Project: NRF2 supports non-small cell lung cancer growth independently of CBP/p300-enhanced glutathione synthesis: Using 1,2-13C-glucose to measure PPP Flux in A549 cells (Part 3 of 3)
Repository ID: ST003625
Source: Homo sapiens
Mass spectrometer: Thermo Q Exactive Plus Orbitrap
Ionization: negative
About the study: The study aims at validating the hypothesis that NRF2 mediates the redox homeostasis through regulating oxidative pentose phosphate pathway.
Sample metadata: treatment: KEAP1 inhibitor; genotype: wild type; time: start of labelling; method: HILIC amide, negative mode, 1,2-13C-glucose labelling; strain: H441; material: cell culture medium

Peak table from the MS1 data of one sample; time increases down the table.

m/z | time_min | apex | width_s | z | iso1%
123.901 | 7.72 | 5.9e5 | 11 | - | -
154.946 | 7.74 | 1.2e6 | 77 | - | -
94.979 | 7.74 | 1.1e6 | 2 | - | -
116.933 | 7.74 | 4.9e5 | 8 | - | -
125.899 | 7.74 | 2.0e5 | 4 | - | -
76.969 | 7.74 | 1.1e5 | 8 | - | -
116.968 | 7.74 | 7.7e4 | 8 | - | -
116.923 | 7.75 | 7.0e4 | 4 | - | -
94.979 | 7.75 | 1.2e6 | 4 | - | -
137.026 | 7.76 | 7.9e4 | 4 | - | -
135.944 | 7.78 | 6.5e5 | 1 | - | -
60.031 | 7.78 | 1.5e5 | 8 | - | -
155.063 | 7.78 | 9.8e4 | 3 | - | -
94.979 | 7.80 | 1.2e6 | 2 | - | -
377.396 | 7.80 | 8.8e4 | 3 | - | -
229.001 | 7.80 | 7.0e4 | 6 | - | -
155.007 | 7.81 | 9.7e4 | 6 | - | -
125.899 | 7.82 | 2.3e5 | 4 | - | -
60.019 | 7.83 | 2.1e5 | 4 | - | -
76.968 | 7.85 | 1.1e5 | 2 | - | -
125.899 | 7.86 | 2.0e5 | 3 | - | -
135.944 | 7.86 | 7.0e5 | 5 | 1 | 6
154.939 | 7.86 | 1.0e5 | 8 | - | -
94.979 | 7.87 | 1.2e6 | 2 | - | -
136.990 | 7.87 | 4.9e5 | 24 | - | -
154.994 | 7.88 | 1.3e5 | 38 | - | -
135.944 | 7.88 | 7.2e5 | 5 | - | -
123.901 | 7.88 | 6.3e5 | 9 | - | -
94.979 | 7.89 | 1.3e6 | 3 | - | -
377.396 | 7.89 | 7.7e4 | 2 | - | -
116.968 | 7.90 | 7.5e4 | 5 | - | -
125.899 | 7.92 | 2.1e5 | 6 | - | -
155.063 | 7.92 | 9.7e4 | 5 | - | -
154.994 | 7.93 | 1.2e5 | 3 | - | -
94.979 | 7.94 | 1.2e6 | 2 | - | -
60.019 | 7.96 | 2.0e5 | 3 | - | -
135.944 | 7.97 | 7.1e5 | 2 | - | -
62.002 | 7.98 | 1.9e5 | 2 | - | -
61.971 | 7.98 | 2.6e5 | 2 | - | -
60.001 | 7.98 | 1.6e5 | 6 | - | -
